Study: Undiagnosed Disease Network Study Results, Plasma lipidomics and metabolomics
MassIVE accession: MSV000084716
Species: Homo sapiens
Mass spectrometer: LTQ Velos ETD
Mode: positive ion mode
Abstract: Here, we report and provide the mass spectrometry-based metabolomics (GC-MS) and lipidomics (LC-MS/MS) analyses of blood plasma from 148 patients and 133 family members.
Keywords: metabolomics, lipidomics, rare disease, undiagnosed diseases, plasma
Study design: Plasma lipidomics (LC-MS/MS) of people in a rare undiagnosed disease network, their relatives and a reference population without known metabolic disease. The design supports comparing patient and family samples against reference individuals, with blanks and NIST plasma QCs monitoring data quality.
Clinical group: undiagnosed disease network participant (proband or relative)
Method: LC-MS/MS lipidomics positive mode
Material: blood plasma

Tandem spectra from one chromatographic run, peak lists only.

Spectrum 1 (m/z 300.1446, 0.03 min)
> 69.036	4%
> 98.084	13%
> 122.076	8%
> 127.996	14%
> 141.122	4%
> 161.075	9%
> 165.018	9%
> 167.136	3%
> 211.153	5%
> 215.189	5%
> 226.193	29%
> 239.884	13%
> 241.097	16%
> 254.205	4%
> 255.244	5%
> 258.269	15%
> 258.918	5%
> 263.121	15%
> 264.264	26%
> 271.906	5%
> 283.263	100%

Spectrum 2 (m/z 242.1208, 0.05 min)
> 88.121	6%
> 97.993	4%
> 106.031	5%
> 109.004	4%
> 135.083	5%
> 142.144	14%
> 146.888	5%
> 150.105	4%
> 156.124	6%
> 168.116	8%
> 169.063	13%
> 182.132	50%
> 184.095	6%
> 185.122	19%
> 196.027	15%
> 197.077	12%
> 207.164	7%
> 214.165	12%
> 215.170	26%
> 223.211	17%
> 224.116	100%
> 225.150	58%

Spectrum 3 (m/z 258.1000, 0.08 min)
> 99.021	72%
> 110.967	4%
> 123.091	8%
> 142.154	5%
> 153.110	4%
> 170.103	8%
> 171.024	5%
> 178.922	7%
> 180.014	5%
> 181.119	5%
> 184.121	20%
> 186.083	8%
> 212.209	6%
> 213.184	22%
> 216.070	16%
> 216.918	21%
> 220.155	10%
> 223.210	23%
> 239.156	12%
> 240.183	49%
> 241.071	100%
> 241.749	5%

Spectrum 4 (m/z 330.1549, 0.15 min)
> 140.962	7%
> 145.077	13%
> 145.909	4%
> 158.098	5%
> 169.153	6%
> 185.955	55%
> 207.116	100%
> 213.093	5%
> 244.844	4%
> 254.071	4%
> 256.301	7%
> 258.176	12%
> 270.060	13%
> 271.132	4%
> 272.180	8%
> 285.255	5%
> 288.170	5%
> 289.116	5%
> 295.064	4%
> 311.232	11%
> 312.273	20%
> 313.183	58%

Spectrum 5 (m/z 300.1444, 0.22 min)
> 107.098	4%
> 131.141	10%
> 132.117	4%
> 149.155	4%
> 166.096	4%
> 166.984	3%
> 167.955	8%
> 209.131	7%
> 229.254	6%
> 244.078	4%
> 257.056	8%
> 258.232	5%
> 264.303	6%
> 264.945	8%
> 268.195	4%
> 270.080	3%
> 271.193	6%
> 282.178	63%
> 283.198	100%

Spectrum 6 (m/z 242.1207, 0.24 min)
> 106.042	7%
> 123.159	6%
> 128.043	4%
> 139.176	7%
> 154.030	8%
> 168.989	5%
> 182.033	29%
> 183.162	6%
> 184.188	7%
> 196.089	10%
> 197.202	9%
> 200.191	15%
> 201.084	19%
> 205.078	3%
> 206.205	15%
> 207.255	4%
> 212.122	4%
> 214.128	29%
> 224.032	100%

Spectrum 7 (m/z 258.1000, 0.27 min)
> 99.033	61%
> 128.144	9%
> 137.946	4%
> 151.094	4%
> 154.082	9%
> 160.167	3%
> 174.162	3%
> 175.136	9%
> 178.887	5%
> 186.170	12%
> 197.143	9%
> 199.152	9%
> 210.021	5%
> 211.128	8%
> 214.015	8%
> 216.781	19%
> 230.266	6%
> 234.847	7%
> 239.142	5%
> 240.110	65%
> 241.139	100%
> 241.934	4%

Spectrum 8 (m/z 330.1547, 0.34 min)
> 111.059	3%
> 121.143	4%
> 145.136	9%
> 169.088	6%
> 186.085	46%
> 207.127	100%
> 242.044	3%
> 251.941	4%
> 253.278	4%
> 256.115	7%
> 258.129	6%
> 267.136	5%
> 270.242	7%
> 272.277	6%
> 284.257	3%
> 288.306	10%
> 294.074	3%
> 295.221	3%
> 312.380	19%
> 313.148	25%

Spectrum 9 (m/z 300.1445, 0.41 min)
> 109.999	5%
> 124.111	8%
> 127.087	9%
> 129.013	3%
> 152.034	10%
> 167.953	7%
> 169.110	8%
> 202.112	5%
> 218.206	7%
> 220.131	7%
> 222.225	10%
> 223.282	4%
> 226.259	7%
> 238.127	3%
> 254.135	7%
> 255.213	6%
> 256.078	3%
> 258.025	8%
> 282.038	33%
> 283.024	100%

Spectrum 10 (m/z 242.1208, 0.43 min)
> 124.048	4%
> 125.030	5%
> 128.059	7%
> 154.195	5%
> 166.134	5%
> 170.211	6%
> 182.183	27%
> 183.020	6%
> 196.221	5%
> 197.215	13%
> 200.060	11%
> 200.884	11%
> 206.189	14%
> 224.008	100%
> 225.092	42%

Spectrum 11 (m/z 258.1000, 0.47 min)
> 97.984	7%
> 98.990	100%
> 117.159	7%
> 125.990	7%
> 130.048	10%
> 130.950	7%
> 133.055	16%
> 137.057	14%
> 138.096	7%
> 145.122	12%
> 148.098	11%
> 152.030	6%
> 173.005	12%
> 181.081	9%
> 183.233	8%
> 185.071	13%
> 201.059	17%
> 210.034	10%
> 215.163	6%
> 217.019	17%
> 240.228	59%
> 241.159	87%

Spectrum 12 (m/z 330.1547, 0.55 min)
> 138.100	5%
> 142.993	10%
> 145.012	11%
> 146.142	5%
> 182.123	5%
> 184.904	6%
> 186.004	66%
> 187.138	13%
> 207.047	100%
> 228.019	4%
> 245.063	7%
> 249.274	5%
> 251.099	6%
> 255.850	5%
> 268.199	5%
> 270.317	10%
> 286.247	3%
> 289.034	4%
> 295.234	16%
> 312.307	12%
> 313.224	24%

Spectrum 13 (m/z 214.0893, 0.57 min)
> 131.105	11%
> 137.092	4%
> 141.171	24%
> 142.016	7%
> 152.192	5%
> 154.025	9%
> 161.190	8%
> 179.094	17%
> 186.116	15%
> 196.164	100%
> 197.095	54%

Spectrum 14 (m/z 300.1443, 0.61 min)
> 106.018	6%
> 126.836	6%
> 134.833	6%
> 137.072	6%
> 138.908	6%
> 154.127	3%
> 156.145	3%
> 166.042	7%
> 168.042	6%
> 175.165	4%
> 179.140	3%
> 191.098	3%
> 204.780	6%
> 237.013	6%
> 254.155	17%
> 258.116	5%
> 264.283	9%
> 282.180	74%
> 283.082	100%

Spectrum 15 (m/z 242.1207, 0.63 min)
> 97.980	13%
> 126.146	17%
> 127.121	16%
> 135.949	7%
> 164.999	22%
> 166.926	5%
> 168.157	20%
> 170.034	32%
> 172.064	5%
> 182.187	100%
> 183.021	24%
> 184.132	13%
> 184.802	10%
> 190.232	13%
> 196.196	37%
> 200.111	20%
> 201.083	17%
> 206.035	22%
> 214.068	5%
> 224.034	75%
> 225.180	83%
> 226.060	14%

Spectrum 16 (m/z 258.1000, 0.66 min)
> 59.043	3%
> 99.044	50%
> 150.112	7%
> 173.215	5%
> 181.063	6%
> 200.178	6%
> 213.255	10%
> 214.146	6%
> 215.218	18%
> 216.893	15%
> 220.080	6%
> 223.260	3%
> 230.167	10%
> 240.201	47%
> 241.129	100%

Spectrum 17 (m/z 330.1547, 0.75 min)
> 128.963	4%
> 145.091	7%
> 186.103	26%
> 207.182	100%
> 224.064	5%
> 245.013	5%
> 253.996	6%
> 255.140	4%
> 269.244	5%
> 270.134	7%
> 272.160	10%
> 284.067	6%
> 293.209	3%
> 312.228	12%
> 313.119	16%

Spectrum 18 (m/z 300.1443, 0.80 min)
> 106.057	9%
> 114.128	12%
> 124.142	7%
> 149.947	7%
> 152.136	7%
> 156.104	6%
> 166.141	5%
> 183.049	4%
> 222.950	4%
> 226.150	4%
> 237.273	5%
> 240.165	20%
> 241.033	5%
> 254.274	6%
> 255.247	9%
> 255.922	4%
> 257.280	19%
> 258.204	6%
> 266.168	4%
> 272.230	8%
> 282.301	54%
> 283.198	100%

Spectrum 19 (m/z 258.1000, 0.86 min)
> 98.982	55%
> 100.107	4%
> 136.043	10%
> 156.204	11%
> 163.001	6%
> 167.977	5%
> 175.174	4%
> 196.938	9%
> 198.224	3%
> 202.162	5%
> 212.147	7%
> 213.139	5%
> 216.946	18%
> 230.096	18%
> 235.029	3%
> 240.202	52%
> 241.183	100%
> 244.291	10%

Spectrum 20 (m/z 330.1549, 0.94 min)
> 73.991	7%
> 145.008	15%
> 146.116	4%
> 165.083	9%
> 165.807	5%
> 186.135	27%
> 187.131	6%
> 207.039	100%
> 220.239	7%
> 243.156	4%
> 252.976	12%
> 258.132	8%
> 267.069	9%
> 270.290	9%
> 271.208	5%
> 272.254	10%
> 284.026	13%
> 285.156	5%
> 288.970	4%
> 295.062	9%
> 312.237	15%
> 313.164	28%

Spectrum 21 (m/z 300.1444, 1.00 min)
> 106.116	6%
> 129.132	4%
> 164.994	10%
> 168.063	34%
> 169.192	19%
> 177.820	4%
> 182.087	9%
> 194.117	11%
> 212.218	5%
> 236.185	4%
> 241.099	9%
> 253.248	4%
> 254.243	25%
> 255.256	11%
> 257.210	15%
> 258.910	4%
> 262.252	9%
> 268.120	4%
> 272.302	11%
> 282.147	87%
> 283.264	100%

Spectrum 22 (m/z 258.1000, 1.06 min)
> 81.023	5%
> 98.933	92%
> 107.907	4%
> 114.102	16%
> 120.940	16%
> 123.983	5%
> 144.021	9%
> 153.075	3%
> 160.007	12%
> 168.075	4%
> 183.022	5%
> 200.052	7%
> 201.158	17%
> 212.068	6%
> 212.879	9%
> 216.928	28%
> 223.216	10%
> 229.138	38%
> 239.033	14%
> 240.216	87%
> 241.098	100%
> 249.112	16%

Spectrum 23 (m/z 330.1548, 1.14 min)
> 145.112	7%
> 186.004	23%
> 187.069	3%
> 207.055	100%
> 254.108	4%
> 256.163	4%
> 258.152	7%
> 270.051	6%
> 271.192	4%
> 272.176	17%
> 272.888	4%
> 284.330	3%
> 295.231	3%
> 311.960	26%
> 313.175	29%
> 330.154	75%

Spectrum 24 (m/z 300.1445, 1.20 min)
> 106.111	4%
> 131.058	5%
> 141.147	4%
> 141.855	11%
> 153.845	9%
> 180.915	6%
> 196.985	4%
> 205.154	4%
> 211.976	10%
> 214.268	4%
> 223.190	3%
> 240.963	4%
> 242.253	4%
> 257.291	4%
> 258.093	5%
> 268.132	4%
> 282.156	83%
> 283.101	100%

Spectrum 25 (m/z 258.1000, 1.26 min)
> 59.083	9%
> 97.104	5%
> 99.023	43%
> 109.900	3%
> 110.897	6%
> 127.088	4%
> 138.086	23%
> 166.199	4%
> 167.098	5%
> 195.099	4%
> 196.094	7%
> 197.122	3%
> 198.166	8%
> 198.771	9%
> 200.220	15%
> 214.177	6%
> 215.023	4%
> 226.204	5%
> 239.269	7%
> 240.224	72%
> 241.224	100%

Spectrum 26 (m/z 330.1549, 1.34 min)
> 146.045	3%
> 185.946	21%
> 186.970	7%
> 207.093	100%
> 245.002	4%
> 251.911	8%
> 254.094	7%
> 255.730	9%
> 258.215	4%
> 259.203	7%
> 271.296	3%
> 272.163	9%
> 295.146	8%
> 313.218	16%

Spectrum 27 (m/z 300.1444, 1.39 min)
> 80.073	6%
> 97.093	5%
> 106.105	25%
> 123.119	10%
> 125.169	4%
> 128.159	4%
> 156.044	10%
> 164.007	5%
> 166.090	4%
> 167.872	18%
> 202.075	17%
> 206.163	4%
> 212.006	8%
> 237.231	4%
> 240.185	12%
> 254.225	22%
> 255.142	8%
> 256.011	7%
> 257.178	8%
> 258.178	8%
> 282.211	75%
> 283.159	100%

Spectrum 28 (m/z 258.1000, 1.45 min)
> 98.974	44%
> 103.101	4%
> 106.019	9%
> 132.034	3%
> 139.106	6%
> 147.102	5%
> 168.124	6%
> 173.174	10%
> 175.217	5%
> 186.081	19%
> 197.179	6%
> 198.211	13%
> 202.103	3%
> 223.162	24%
> 234.853	4%
> 240.105	70%
> 241.117	100%

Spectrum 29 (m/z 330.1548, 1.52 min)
> 108.982	4%
> 145.000	10%
> 169.112	4%
> 186.144	29%
> 190.207	4%
> 198.029	6%
> 207.124	100%
> 213.247	3%
> 235.222	3%
> 241.253	4%
> 253.085	5%
> 255.220	6%
> 256.193	4%
> 258.213	5%
> 258.997	6%
> 270.150	6%
> 272.320	9%
> 288.083	4%
> 295.309	7%
> 311.116	4%
> 312.224	30%
> 313.208	44%

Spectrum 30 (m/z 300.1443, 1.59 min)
> 93.102	7%
> 106.041	12%
> 108.874	4%
> 116.017	4%
> 123.159	3%
> 124.035	4%
> 132.035	4%
> 165.046	12%
> 170.146	4%
> 181.014	5%
> 196.171	4%
> 200.135	6%
> 201.943	5%
> 211.838	10%
> 227.281	6%
> 240.237	4%
> 252.151	5%
> 254.128	8%
> 264.177	4%
> 272.263	6%
> 282.216	33%
> 283.222	100%

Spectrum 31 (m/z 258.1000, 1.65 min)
> 97.093	5%
> 99.094	17%
> 142.105	3%
> 145.157	4%
> 172.194	3%
> 173.115	4%
> 178.195	6%
> 179.966	6%
> 184.130	9%
> 185.176	5%
> 185.851	4%
> 196.011	3%
> 198.206	4%
> 213.248	12%
> 214.098	5%
> 217.086	10%
> 224.956	9%
> 241.159	100%

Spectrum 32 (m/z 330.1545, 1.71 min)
> 129.066	4%
> 145.021	6%
> 169.190	6%
> 186.094	28%
> 207.090	100%
> 238.103	3%
> 241.165	6%
> 248.221	3%
> 253.008	8%
> 253.977	14%
> 256.033	4%
> 258.022	8%
> 270.151	4%
> 272.170	16%
> 272.778	5%
> 285.090	6%
> 289.019	6%
> 311.240	5%
> 312.344	16%
> 313.080	29%
> 314.381	4%
> 315.355	4%

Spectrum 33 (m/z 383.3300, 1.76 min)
> 106.960	5%
> 109.061	3%
> 157.010	7%
> 163.042	9%
> 165.029	3%
> 175.011	5%
> 181.111	3%
> 183.091	4%
> 191.168	4%
> 247.199	9%
> 262.859	4%
> 269.050	4%
> 284.788	37%
> 295.137	4%
> 322.972	7%
> 324.072	3%
> 325.095	5%
> 326.981	4%
> 337.303	3%
> 341.155	3%
> 364.962	100%
> 366.083	10%

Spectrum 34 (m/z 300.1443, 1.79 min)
> 81.059	3%
> 106.083	3%
> 111.070	10%
> 165.081	6%
> 168.140	15%
> 172.078	6%
> 183.092	3%
> 194.149	9%
> 198.127	4%
> 229.201	6%
> 230.040	4%
> 232.117	4%
> 240.974	9%
> 247.127	4%
> 254.290	6%
> 258.236	7%
> 272.204	11%
> 282.165	57%
> 283.016	100%

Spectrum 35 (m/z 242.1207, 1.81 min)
> 106.063	9%
> 109.093	20%
> 126.918	11%
> 141.165	28%
> 155.149	8%
> 157.013	6%
> 169.165	4%
> 170.837	8%
> 178.131	6%
> 182.107	60%
> 183.173	5%
> 184.163	17%
> 197.179	14%
> 198.218	4%
> 199.813	50%
> 200.941	17%
> 206.079	6%
> 207.121	5%
> 214.209	21%
> 214.912	6%
> 224.128	100%
> 225.264	48%

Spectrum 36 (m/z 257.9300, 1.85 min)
> 89.067	3%
> 98.975	10%
> 100.910	4%
> 123.106	5%
> 138.074	17%
> 171.805	6%
> 183.054	6%
> 185.832	11%
> 187.044	12%
> 188.098	5%
> 196.162	22%
> 198.069	5%
> 200.127	14%
> 204.145	5%
> 216.022	17%
> 216.858	27%
> 222.140	7%
> 223.095	4%
> 234.852	8%
> 239.111	17%
> 240.227	100%
> 241.023	95%

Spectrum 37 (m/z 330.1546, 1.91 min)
> 123.041	8%
> 145.153	9%
> 164.974	6%
> 181.229	7%
> 186.068	36%
> 203.134	6%
> 206.995	100%
> 212.883	4%
> 236.125	4%
> 242.202	6%
> 245.013	16%
> 258.167	5%
> 259.213	4%
> 266.921	7%
> 269.282	8%
> 270.190	8%
> 272.212	19%
> 287.282	8%
> 287.978	7%
> 289.043	5%
> 312.262	32%
> 313.233	41%

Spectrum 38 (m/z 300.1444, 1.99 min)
> 69.101	5%
> 115.147	12%
> 130.937	7%
> 140.109	8%
> 168.114	13%
> 169.103	9%
> 176.063	6%
> 181.149	10%
> 209.058	7%
> 215.054	9%
> 236.060	9%
> 240.158	7%
> 241.205	8%
> 242.747	6%
> 244.146	6%
> 254.092	11%
> 255.255	5%
> 265.274	22%
> 270.029	5%
> 271.019	19%
> 282.061	100%
> 283.055	99%

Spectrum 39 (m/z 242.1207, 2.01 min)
> 94.088	7%
> 124.936	11%
> 136.091	10%
> 138.947	12%
> 140.009	32%
> 144.071	3%
> 154.076	8%
> 156.051	4%
> 180.188	5%
> 181.103	5%
> 182.135	43%
> 182.995	6%
> 196.133	7%
> 212.147	15%
> 214.109	11%
> 224.265	100%
> 225.147	51%

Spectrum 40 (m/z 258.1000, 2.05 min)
> 97.079	12%
> 98.949	34%
> 111.088	4%
> 139.078	5%
> 184.213	10%
> 186.141	21%
> 198.182	18%
> 202.097	3%
> 213.191	5%
> 214.220	11%
> 216.141	23%
> 216.871	31%
> 223.065	13%
> 240.141	66%
> 241.238	100%

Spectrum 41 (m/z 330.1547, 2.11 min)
> 144.969	10%
> 165.117	9%
> 168.995	3%
> 179.057	8%
> 185.018	4%
> 186.055	48%
> 206.130	4%
> 207.030	100%
> 252.091	4%
> 256.140	5%
> 258.142	12%
> 267.032	7%
> 268.210	4%
> 269.218	6%
> 271.325	7%
> 272.184	17%
> 284.265	6%
> 287.035	8%
> 295.165	11%
> 312.149	15%
> 313.134	24%
> 321.275	4%

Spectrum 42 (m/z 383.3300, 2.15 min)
> 123.053	9%
> 157.022	13%
> 163.131	5%
> 191.185	7%
> 211.136	5%
> 222.772	5%
> 239.015	4%
> 247.186	12%
> 259.202	4%
> 271.188	4%
> 281.091	5%
> 285.273	5%
> 295.184	6%
> 309.177	4%
> 323.137	8%
> 325.067	6%
> 339.051	6%
> 339.875	5%
> 355.332	4%
> 365.242	96%
> 366.234	11%
> 383.325	100%

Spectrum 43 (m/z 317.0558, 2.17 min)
> 197.179	3%
> 216.946	3%
> 271.044	100%
> 272.310	8%
> 289.104	65%
> 289.841	4%
> 299.038	73%
> 299.892	7%

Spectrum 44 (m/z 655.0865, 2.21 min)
> 281.093	5%
> 290.281	4%
> 339.031	100%
> 340.102	3%
> 369.216	4%
> 376.993	7%
> 478.523	10%
> 517.848	7%
> 567.183	7%
> 576.963	10%
> 597.201	3%
> 605.978	4%
> 609.031	38%
> 611.164	4%
> 619.346	3%
> 622.926	19%
> 626.843	5%
> 636.638	3%
> 637.388	19%
> 638.374	10%

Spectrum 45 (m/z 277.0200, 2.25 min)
> 117.010	3%
> 147.021	6%
> 151.016	3%
> 165.031	4%
> 181.026	17%
> 199.037	100%
> 213.052	16%
> 244.997	91%
> 259.013	13%
> 277.024	36%

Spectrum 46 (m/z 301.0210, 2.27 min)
> 218.989	8%
> 223.043	6%
> 237.010	25%
> 240.246	24%
> 255.134	34%
> 257.155	19%
> 268.955	25%
> 283.032	100%
> 284.145	7%

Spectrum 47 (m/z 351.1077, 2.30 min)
> 155.075	32%
> 170.974	25%
> 172.178	35%
> 210.159	100%
> 211.151	78%
> 221.098	13%
> 227.165	12%
> 255.128	14%
> 272.971	27%
> 273.889	15%
> 279.197	13%
> 291.275	27%
> 293.021	61%
> 304.056	21%
> 305.162	15%
> 309.067	27%
> 315.030	16%
> 319.057	80%
> 331.375	51%
> 332.217	50%
> 333.176	94%
> 334.146	14%

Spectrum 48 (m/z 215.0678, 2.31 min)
> 83.052	18%
> 97.045	10%
> 101.024	25%
> 119.015	100%
> 137.003	3%
> 164.999	11%
> 197.073	5%

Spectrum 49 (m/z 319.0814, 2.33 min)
> 89.007	4%
> 119.121	4%
> 163.996	8%
> 187.035	4%
> 192.101	6%
> 231.214	7%
> 237.122	6%
> 272.130	6%
> 273.173	8%
> 277.082	3%
> 291.177	13%
> 300.157	4%
> 301.201	9%
> 302.096	100%

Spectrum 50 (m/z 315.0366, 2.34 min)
> 187.096	4%
> 219.006	7%
> 254.012	5%
> 282.968	100%
> 287.143	5%
> 297.093	12%

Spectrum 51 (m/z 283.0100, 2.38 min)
> 88.996	54%
> 132.960	85%
> 176.958	100%
> 195.141	16%
> 221.169	11%
> 239.122	13%
> 241.141	3%
> 265.099	21%

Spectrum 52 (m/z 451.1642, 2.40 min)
> 331.077	4%
> 387.125	44%
> 395.026	100%
> 433.069	40%

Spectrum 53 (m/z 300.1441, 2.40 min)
> 219.100	4%
> 237.134	6%
> 269.015	6%
> 282.150	5%
> 283.146	100%

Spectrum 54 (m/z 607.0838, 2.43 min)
> 277.130	12%
> 283.011	5%
> 309.121	77%
> 315.037	100%
> 321.120	15%

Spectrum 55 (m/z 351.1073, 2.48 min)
> 107.065	4%
> 123.082	5%
> 143.153	7%
> 159.063	6%
> 164.094	9%
> 171.158	55%
> 172.134	52%
> 210.075	12%
> 233.913	15%
> 251.057	10%
> 255.181	28%
> 263.166	7%
> 291.145	15%
> 293.032	36%
> 295.234	5%
> 305.335	8%
> 309.088	8%
> 315.373	5%
> 316.160	5%
> 319.211	31%
> 332.117	49%
> 333.144	100%

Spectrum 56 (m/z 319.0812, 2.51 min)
> 99.096	7%
> 110.098	8%
> 115.028	9%
> 122.973	41%
> 127.010	5%
> 128.964	5%
> 133.132	3%
> 137.019	27%
> 191.100	7%
> 206.172	35%
> 209.070	6%
> 223.037	12%
> 235.231	17%
> 237.006	15%
> 258.965	100%
> 273.263	33%
> 276.950	8%
> 287.072	32%
> 291.172	61%
> 301.129	56%
> 305.033	5%

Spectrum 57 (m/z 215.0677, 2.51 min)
> 83.009	18%
> 96.946	10%
> 101.014	27%
> 119.009	100%
> 137.028	4%
> 164.984	12%
> 183.087	3%
> 197.110	4%

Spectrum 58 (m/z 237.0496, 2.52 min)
> 104.031	28%
> 118.943	32%
> 138.121	7%
> 141.181	5%
> 159.133	4%
> 163.105	5%
> 171.167	6%
> 175.156	4%
> 179.009	6%
> 192.979	6%
> 194.979	6%
> 205.016	100%
> 218.218	4%
> 219.157	18%

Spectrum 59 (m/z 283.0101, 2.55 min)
> 88.973	52%
> 132.974	100%
> 176.991	84%
> 195.112	15%
> 221.028	9%
> 239.143	14%
> 250.953	3%
> 265.088	15%

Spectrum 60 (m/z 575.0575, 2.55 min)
> 254.092	11%
> 283.011	91%
> 315.037	100%
> 437.018	3%
> 517.105	4%

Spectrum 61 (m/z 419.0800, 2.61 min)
> 127.050	13%
> 128.934	4%
> 148.947	6%
> 236.954	100%
> 254.195	8%
> 254.942	27%
> 268.917	9%
> 274.893	16%
> 282.926	19%
> 293.125	9%
> 332.799	8%
> 337.037	23%
> 345.116	7%
> 359.179	11%
> 361.107	8%
> 363.071	5%
> 365.270	5%
> 375.105	5%
> 384.231	6%
> 387.107	6%
> 401.233	21%
> 402.384	4%

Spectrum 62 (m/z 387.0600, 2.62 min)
> 128.954	3%
> 140.969	8%
> 164.930	3%
> 205.024	100%
> 222.967	3%
> 227.006	31%
> 255.120	3%
> 304.992	37%
> 306.852	6%
> 331.032	33%
> 331.129	3%

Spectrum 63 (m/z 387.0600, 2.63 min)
> 205.010	100%
> 304.985	27%
> 309.104	5%
> 331.040	39%
> 355.035	8%
> 369.167	9%
